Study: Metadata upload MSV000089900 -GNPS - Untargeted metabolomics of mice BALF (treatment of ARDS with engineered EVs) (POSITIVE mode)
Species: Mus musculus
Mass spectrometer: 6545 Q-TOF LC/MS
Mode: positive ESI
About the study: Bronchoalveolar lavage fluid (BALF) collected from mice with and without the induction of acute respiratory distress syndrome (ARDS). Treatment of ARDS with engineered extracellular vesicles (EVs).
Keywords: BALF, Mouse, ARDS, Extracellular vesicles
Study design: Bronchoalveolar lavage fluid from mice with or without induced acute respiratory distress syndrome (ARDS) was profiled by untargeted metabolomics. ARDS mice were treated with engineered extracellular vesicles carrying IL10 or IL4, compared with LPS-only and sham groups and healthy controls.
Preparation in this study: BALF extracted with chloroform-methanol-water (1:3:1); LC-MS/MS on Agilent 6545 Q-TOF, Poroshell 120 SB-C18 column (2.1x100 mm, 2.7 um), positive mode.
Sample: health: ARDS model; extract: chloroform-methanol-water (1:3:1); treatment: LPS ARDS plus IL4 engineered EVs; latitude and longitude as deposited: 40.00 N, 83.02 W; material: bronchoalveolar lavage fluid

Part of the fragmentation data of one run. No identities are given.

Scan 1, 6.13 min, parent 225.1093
# large [> 25 %]
192.9381 225.1080
# medium [5–25 %]
192.9713 206.9512
# small [≤ 5 %]
175.8265 178.9653 180.9946 192.8449 207.0600

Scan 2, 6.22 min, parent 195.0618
# large [> 25 %]
84.9589
# medium [5–25 %]
56.9667 68.9800 98.9852 104.9569 106.9732 109.0265 130.9459 132.9528 136.0731 147.0212 148.9545 162.9460 164.9417 164.9793 176.8976 177.1422
# small [≤ 5 %]
119.0053 134.9580 142.9475 144.9414 177.9298

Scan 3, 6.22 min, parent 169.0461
# large [> 25 %]
118.9183 119.0083 133.0242 136.9313
# medium [5–25 %]
68.9818 84.9614 88.9956 90.9484 92.9636 95.0069 101.0116 103.0130 104.9895 106.9460 108.9755 109.9804 122.9258 123.0252 151.0387 160.9852
# small [≤ 5 %]
137.0193 138.9747

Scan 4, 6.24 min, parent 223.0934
# large [> 25 %]
59.0486 107.0111 140.9119 143.8597 147.9109 172.9327 172.9587 177.8984 223.0940
# medium [5–25 %]
84.9610 86.9573 130.8869 138.9648 146.9569 147.0373 150.9167 158.9578 169.9074 190.9404 204.9496 204.9800 205.0493

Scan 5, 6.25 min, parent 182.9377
# large [> 25 %]
151.0329 165.0490 182.9352
# medium [5–25 %]
114.0888 118.9166 118.9885 123.0006 136.9327 150.9879 154.9954 164.8960 164.9315 166.9199 167.0013 173.9275
# small [≤ 5 %]
124.9552 132.8856 136.9749 167.0165

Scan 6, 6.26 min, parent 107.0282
# large [> 25 %]
59.0064 74.9317 75.0016
# medium [5–25 %]
58.9590 77.0182 88.9525 107.0271
# small [≤ 5 %]
60.9869 74.9132 75.0635 89.0202

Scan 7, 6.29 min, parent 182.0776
# large [> 25 %]
182.0781
# medium [5–25 %]
131.9541 136.9320 165.0132
# small [≤ 5 %]
91.0495 117.9772 142.9833 149.9964 151.9221 152.9688 164.0124 164.0539

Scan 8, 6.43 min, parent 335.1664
# large [> 25 %]
303.1391 335.1645
# medium [5–25 %]
233.0694 271.8749 317.0927
# small [≤ 5 %]
72.0782 80.9462 189.0473 190.9400 223.0596 226.8907 231.0650 238.0436 239.0514 240.8928 247.0856 266.9094 269.8700 270.9102 277.0969 284.8403 304.1314

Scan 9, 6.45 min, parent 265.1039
# large [> 25 %]
75.0246 170.9251 174.8758 175.0072 193.9113 200.9404 200.9618 204.9102 213.1710 214.9159 215.8676 215.9442 219.0273 222.8516 246.8893 246.9073 265.1037
# medium [5–25 %]
84.9589 177.9481 182.8773 195.7662 196.8999

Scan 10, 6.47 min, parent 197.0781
# large [> 25 %]
84.9585 102.9689 129.0220 134.9168 136.9251 146.9594 147.0403 152.0460 161.0207 164.9668 178.9043 178.9722
# medium [5–25 %]
95.0451 101.9405 117.0285 133.0218 138.9751 146.9314 164.9363 178.9980 179.0223 179.0535

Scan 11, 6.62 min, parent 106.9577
# large [> 25 %]
74.9303 75.0004 77.0166 89.0180 97.9745 106.9561
# medium [5–25 %]
88.9681 93.0117 97.9562
# small [≤ 5 %]
87.9447 88.9882

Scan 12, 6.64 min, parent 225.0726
# large [> 25 %]
84.9592 127.9654 160.9390 161.0180 189.8817 192.9380
# medium [5–25 %]
117.9272 132.9622 137.0809 140.9009 144.9256 151.0035 160.9153 162.9754 164.8977 174.8774 174.9291 174.9935 178.9477 193.0780 206.9391 225.0702

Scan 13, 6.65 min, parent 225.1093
# large [> 25 %]
84.9589 143.9173 160.9358 192.9418 207.0181 225.1083
# medium [5–25 %]
58.9587 61.0092 62.0123 76.9280 128.9092 142.9166 148.9488 152.9988 153.8914 156.9493 164.8936 172.9285 178.9498 188.9370 193.0815 197.8860

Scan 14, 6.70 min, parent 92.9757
# large [> 25 %]
75.0008 84.9587 92.9756
# medium [5–25 %]
55.0009 60.9865 61.0272 62.9804 63.0015 77.0767

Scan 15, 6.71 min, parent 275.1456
# large [> 25 %]
224.9094 275.1444
# medium [5–25 %]
84.0822 84.9611 161.8962 178.8807 197.1606 216.8642 238.9470 239.0244 242.9125
# small [≤ 5 %]
137.0233 193.9235 196.1334 196.9602 202.0985 210.8313 228.9516 229.0718 238.9080 256.8741 256.9277

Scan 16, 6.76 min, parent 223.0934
# large [> 25 %]
84.9577 135.0751 172.9335 223.0921
# medium [5–25 %]
128.9528 128.9677 130.9617 144.8620 146.8970 147.9274 160.9654 163.0150 170.9099 172.9082 174.9965 176.9278 186.9668 187.0378 190.9614 190.9853 204.9493
# small [≤ 5 %]
188.0730

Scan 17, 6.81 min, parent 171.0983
# large [> 25 %]
74.9294 121.0054 122.9685 152.9783
# medium [5–25 %]
84.9589 88.9532 91.9370 102.9437 104.9549 106.9556 116.9310 124.9553 130.9471 134.9408 134.9671 136.9302 138.9634 148.9646 153.0302 171.0975
# small [≤ 5 %]
85.0109 140.9192

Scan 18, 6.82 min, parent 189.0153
# large [> 25 %]
84.9595 85.0241 118.9162 122.9674 124.9898 126.9445 142.9410 152.9047 152.9793 170.9439
# medium [5–25 %]
119.0792 179.9084
# small [≤ 5 %]
61.9266 146.8675 152.9430 153.0462

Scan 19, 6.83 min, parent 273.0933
# large [> 25 %]
273.0933
# medium [5–25 %]
164.8938 178.1596 181.0149 213.0174 222.9337
# small [≤ 5 %]
102.8580 124.9512 150.9641 164.8722 164.9182 169.0145 178.2245 190.9341 204.9142 208.9292 222.9116 229.8908 236.9446 241.1025 255.0051 255.0208

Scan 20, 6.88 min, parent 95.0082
# large [> 25 %]
95.0080
# medium [5–25 %]
74.9990 92.9909
# small [≤ 5 %]
59.0318 76.9287 89.0202

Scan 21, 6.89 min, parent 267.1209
# large [> 25 %]
174.8743 192.9419 198.9318 206.9911 209.0768 216.9391 221.0476 267.1196
# medium [5–25 %]
74.9294 76.9280 111.0070 124.9895 171.1138 185.8797 200.9515 205.9109 216.9979 217.9409 222.8706 230.9166 238.8717 249.1051

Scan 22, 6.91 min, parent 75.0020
# large [> 25 %]
74.9298
# medium [5–25 %]
75.0025 75.0436 75.0916
# small [≤ 5 %]
74.9603 74.9762 75.0246 75.1985

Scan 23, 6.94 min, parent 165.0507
# large [> 25 %]
56.9422 68.9817 86.9516 88.9683 100.9312
# medium [5–25 %]
56.9629 84.9596 100.9513 101.0068 102.9408 103.0133 117.0286 118.9587 120.9526 128.9379 133.0231 146.9580 147.0018
# small [≤ 5 %]
102.9692 119.0060 131.9339 132.9030

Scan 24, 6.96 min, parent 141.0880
# large [> 25 %]
56.9411 79.0109 85.0464 122.9203 122.9469 129.9031
# medium [5–25 %]
64.9326 74.9298 76.9257 90.9012 108.9237 108.9734 122.9861
# small [≤ 5 %]
56.9762 76.9967 129.9266

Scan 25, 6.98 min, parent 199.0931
# large [> 25 %]
84.9577 120.9545 125.0196 125.0585 128.9813 138.9627 150.9610 152.9026 154.9498 166.9560 168.9469 180.9213 180.9791 184.9644 199.0924
# medium [5–25 %]
59.0338 107.0841 151.0005 154.0836 166.9402 166.9915 167.0456

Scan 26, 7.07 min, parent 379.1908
# large [> 25 %]
347.1665 379.1931
# medium [5–25 %]
322.7888
# small [≤ 5 %]
127.0348 129.0960 160.0326 209.0024 214.9158 232.9551 233.0623 245.0242 247.0843 282.1900 285.0438 301.0465 310.9127 320.8470 325.8485 328.9322 329.8274 333.2852 335.1303

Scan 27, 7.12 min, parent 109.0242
# large [> 25 %]
79.0136 109.0238
# medium [5–25 %]
76.9277 84.9566
# small [≤ 5 %]
59.0068 92.9814 95.0081 107.0085

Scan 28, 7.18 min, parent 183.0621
# large [> 25 %]
133.0217 136.9292
# medium [5–25 %]
58.0620 60.9861 81.0678 84.9598 116.9315 118.9190 118.9659 123.0786 132.9021 135.0380 138.9630 148.9563 150.9473 150.9605 164.9593 165.0115
# small [≤ 5 %]
74.9281 120.9808 138.9088 169.8930

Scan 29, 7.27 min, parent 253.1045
# large [> 25 %]
84.9583 129.0179 174.9596 175.8555 188.9128 192.9409 195.0952 204.8842 216.9368 220.9154 232.8369 234.9508 253.1030
# medium [5–25 %]
95.0497 126.9687 162.9346 170.8455 170.9314 188.9431 191.8989 202.8009 207.0813

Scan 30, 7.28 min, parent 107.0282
# large [> 25 %]
59.0077 74.9303 75.0026
# medium [5–25 %]
56.9644 88.9552 89.0152
# small [≤ 5 %]
70.9749 74.9642 75.0304

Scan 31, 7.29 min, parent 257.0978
# large [> 25 %]
257.0973
# medium [5–25 %]
85.0138 133.0715 137.0486 151.0749 166.0453 171.0278 178.8868 192.9365 193.8669 206.9292 210.8569 214.1450 220.9579 224.9057 224.9206 238.9272 238.9493
# small [≤ 5 %]
84.9593 88.0749 172.0066 186.9690

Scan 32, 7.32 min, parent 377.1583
# large [> 25 %]
377.1556
# medium [5–25 %]
162.9159 175.0308 231.0490 262.2010 264.8302 278.8485 280.8712 308.8812 309.9199 312.8822 313.8413 322.8820 331.1566 340.8666 340.8988 345.1454 345.8513
# small [≤ 5 %]
188.9427 218.9958 308.9261 326.9088

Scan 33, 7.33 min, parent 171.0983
# large [> 25 %]
90.9923 104.9654 121.0030 122.9683 138.9633 152.9778
# medium [5–25 %]
56.9413 92.9513 105.0059 120.9499 126.9451 135.0191 136.1704 153.0264
# small [≤ 5 %]
75.0906 83.0820 121.0716 123.0168 153.9198

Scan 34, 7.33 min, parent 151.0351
# large [> 25 %]
86.9556 88.9970 103.0139 133.0225
# medium [5–25 %]
54.9819 84.9582 88.9684 119.0096 120.9265 122.9520 126.9645 151.0332
# small [≤ 5 %]
73.0104 86.9921 90.9796 119.0301 119.9453 119.9907 125.0569 126.9869 134.0578

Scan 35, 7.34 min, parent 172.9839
# large [> 25 %]
172.9845
# medium [5–25 %]
68.9800 100.9874 113.0526 122.9477 124.9627 136.9278 140.9501 141.0008 154.9419 154.9725 154.9904 156.9601 163.9998
# small [≤ 5 %]
108.9536 108.9745 111.0781 124.9902 140.9777 144.9580 149.0697 162.9342

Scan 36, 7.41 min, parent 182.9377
# large [> 25 %]
136.9311 150.9897 151.0341 165.0512 182.9342
# medium [5–25 %]
86.9543 118.9630 132.8918 150.9232 150.9488 151.0074 154.9749 164.9409 165.0140 165.0882 166.9385
# small [≤ 5 %]
118.9952 120.9443 132.9095 151.1866 176.9016 179.9242

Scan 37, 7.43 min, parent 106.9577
# large [> 25 %]
59.0063 74.9299 75.0013
# medium [5–25 %]
59.0297 62.9822 77.0182 89.0169
# small [≤ 5 %]
60.9861 76.9937 88.9308 91.0548 105.0121

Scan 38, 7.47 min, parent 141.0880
# large [> 25 %]
76.9272 79.0132 108.9936
# medium [5–25 %]
63.9263 64.9971 67.0527 72.9384 78.9649 90.9061 90.9782 98.9802 108.9512 108.9790 109.0238 122.9477 123.0104 138.9881
# small [≤ 5 %]
76.9601 95.0073 96.9238 107.0085

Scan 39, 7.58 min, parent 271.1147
# large [> 25 %]
80.9469 84.9592 123.0394 162.9027 190.9347 192.1576 195.9037 197.0768 197.0910 203.7996 206.9011 213.9072 224.9061 238.9444 249.0226 252.9557
# medium [5–25 %]
189.0917 234.9434 234.9595 250.1693 252.9051 271.1168

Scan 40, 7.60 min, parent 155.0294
# large [> 25 %]
90.9029 95.0079
# medium [5–25 %]
64.9972 75.0003 76.9970 84.9582 90.9780 92.9916 93.0092 94.0624 96.9957 106.9535 122.9280 123.0014 124.9628 134.8903 136.9303
# small [≤ 5 %]
70.9768 100.9543 103.9976 109.0629 132.9463

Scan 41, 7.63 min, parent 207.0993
# large [> 25 %]
207.0976
# medium [5–25 %]
84.9586 129.0016 161.0191 188.8991 190.8872
# small [≤ 5 %]
70.9793 156.9694 160.9867 161.0510 174.9678 175.0178 178.9048 178.9271 188.9418 188.9955 189.1232 190.9279

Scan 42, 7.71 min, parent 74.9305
# large [> 25 %]
74.9309
# small [≤ 5 %]
52.0633 56.9653 57.0329 65.9789

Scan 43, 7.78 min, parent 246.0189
# large [> 25 %]
121.0990 127.0135 128.0682 151.9203 151.9969 195.9884 210.0011 246.0165
# medium [5–25 %]
142.0394
# small [≤ 5 %]
121.1354 127.0719

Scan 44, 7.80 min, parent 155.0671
# large [> 25 %]
90.9026 95.0074
# medium [5–25 %]
64.9965 76.9978 84.9597 85.0694 90.9781 92.9928 123.0018 124.9646 136.9298
# small [≤ 5 %]
56.9917 58.9537 75.0003 81.0673 92.9441 95.0844 104.9552 113.0569 122.9263 125.0916 127.9387

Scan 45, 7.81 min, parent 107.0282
# large [> 25 %]
107.0284
# medium [5–25 %]
74.9308 77.0163 89.0179
# small [≤ 5 %]
75.0005 88.9873 91.9372

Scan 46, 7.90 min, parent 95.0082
# large [> 25 %]
92.9936 95.0073
# medium [5–25 %]
56.9917 85.9881
# small [≤ 5 %]
62.9809 76.9969 93.0184

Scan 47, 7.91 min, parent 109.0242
# large [> 25 %]
109.0237
# medium [5–25 %]
76.9270 79.0134 80.9478 92.9833
# small [≤ 5 %]
84.9634 90.9809 91.0163 101.0055 103.0732 107.0092

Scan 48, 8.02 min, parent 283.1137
# large [> 25 %]
58.0652 98.0597 179.0639 180.9441 200.9098 201.0017 204.9798 209.0763 215.9386 227.1145 232.9494 236.9555 246.9675 264.9216 265.0352 265.1380 283.1139
# medium [5–25 %]
80.9462 108.0459 141.0107 233.7420 268.9514

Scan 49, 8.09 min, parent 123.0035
# large [> 25 %]
58.9519 76.9979 90.9023 90.9818 104.9561
# medium [5–25 %]
62.9805 64.9982 68.9841 72.9865 75.0038 95.0070 116.9304
# small [≤ 5 %]
58.9876 59.0669

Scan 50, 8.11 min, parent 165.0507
# large [> 25 %]
56.9427 68.9809 86.9527 88.9682 100.9319 101.0097 103.0134
# medium [5–25 %]
68.9429 84.9591 87.0185 100.9510 102.9713 116.9314 117.0062 117.0300 119.9355 132.9015 132.9569 133.0253 146.9572 147.0040 147.9103

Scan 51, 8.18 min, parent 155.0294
# large [> 25 %]
123.0027 155.0294
# medium [5–25 %]
76.9968 90.9767 95.0081 122.9301
# small [≤ 5 %]
56.9653 61.0476 98.9798 113.9761 123.0575 127.0330 127.0698 129.9496 136.9323 137.0206 145.9955

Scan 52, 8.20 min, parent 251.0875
# large [> 25 %]
251.0875
# medium [5–25 %]
87.0398 202.9220 204.9089 218.9404 218.9726 219.0137 232.9245
# small [≤ 5 %]
84.9565 86.9533 87.0573 139.0285 140.9795 189.0877 192.1795 193.0793 204.9838 205.0824 218.9066 232.8886 232.9966 245.1062

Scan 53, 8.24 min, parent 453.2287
# large [> 25 %]
229.1037 453.2297
# medium [5–25 %]
52.9988 82.9231 111.0385 157.0815 186.0828 199.0905 200.0985 214.1172 215.0816 230.1096 243.1199 244.1268 273.1320 288.1568 331.1732 388.8312 405.2051 407.2056 435.2232 438.2441

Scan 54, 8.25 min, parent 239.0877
# large [> 25 %]
84.9590 137.0639 180.9844 182.1662 239.0881
# medium [5–25 %]
98.9763 100.9918 123.0391 129.9674 144.9387 162.8929 174.9541 176.9348 183.9195 190.9432 193.0850 197.0592 207.0984 221.9116
# small [≤ 5 %]
137.0906 193.8210 197.0895

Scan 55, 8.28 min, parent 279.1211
# large [> 25 %]
279.1196
# medium [5–25 %]
120.0816 144.9818 156.9704 170.9247 191.1048 197.8924 204.9049 214.9094 217.8655 228.9041 233.0246 233.1112 234.1177 242.9404 260.9194 260.9500
# small [≤ 5 %]
145.0186 204.0744 228.8839 243.8623 247.8575

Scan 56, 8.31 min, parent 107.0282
# large [> 25 %]
107.0279
# medium [5–25 %]
74.9289 77.0175
# small [≤ 5 %]
75.0003 77.0424 78.9520 89.0169 91.0346 93.0100 103.0069

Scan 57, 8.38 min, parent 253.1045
# large [> 25 %]
84.9601 100.9899 103.0559 156.9568 180.9096 188.9126 204.9586 205.0244 214.9405 216.9404 220.9355 222.9987 224.9212 235.0922 236.1475
# medium [5–25 %]
74.9284 95.0482 170.9335 206.9138 207.0881 220.8580 224.8395

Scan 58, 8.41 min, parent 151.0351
# large [> 25 %]
103.0138 133.0237
# medium [5–25 %]
56.9668 60.9847 67.0522 68.9811 75.0031 81.0181 83.0100 84.9585 86.9551 88.9990 93.9711 100.9555 101.0059 106.9783 107.0128 112.9914 118.9655 119.0157 120.9901
# small [≤ 5 %]
114.9856

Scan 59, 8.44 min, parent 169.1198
# large [> 25 %]
84.9596 88.9961 95.0079 104.9276 118.9187 119.0077 121.0243 133.0244 136.9309
# medium [5–25 %]
56.0133 60.9839 62.9811 74.9305 90.9458 102.9257 104.9948 108.9660 137.0194 138.9772 150.9870 166.9901 169.1224

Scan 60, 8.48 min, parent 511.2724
# large [> 25 %]
511.2724
# medium [5–25 %]
479.2488
# small [≤ 5 %]
154.0022 192.0691 194.1207 211.1048 246.0984 323.2005 333.1537 351.0544 377.8680 407.0391 409.4786 411.0420 419.8686 421.8376 440.8734 480.9371 487.2422 493.2226 509.2093 509.2971
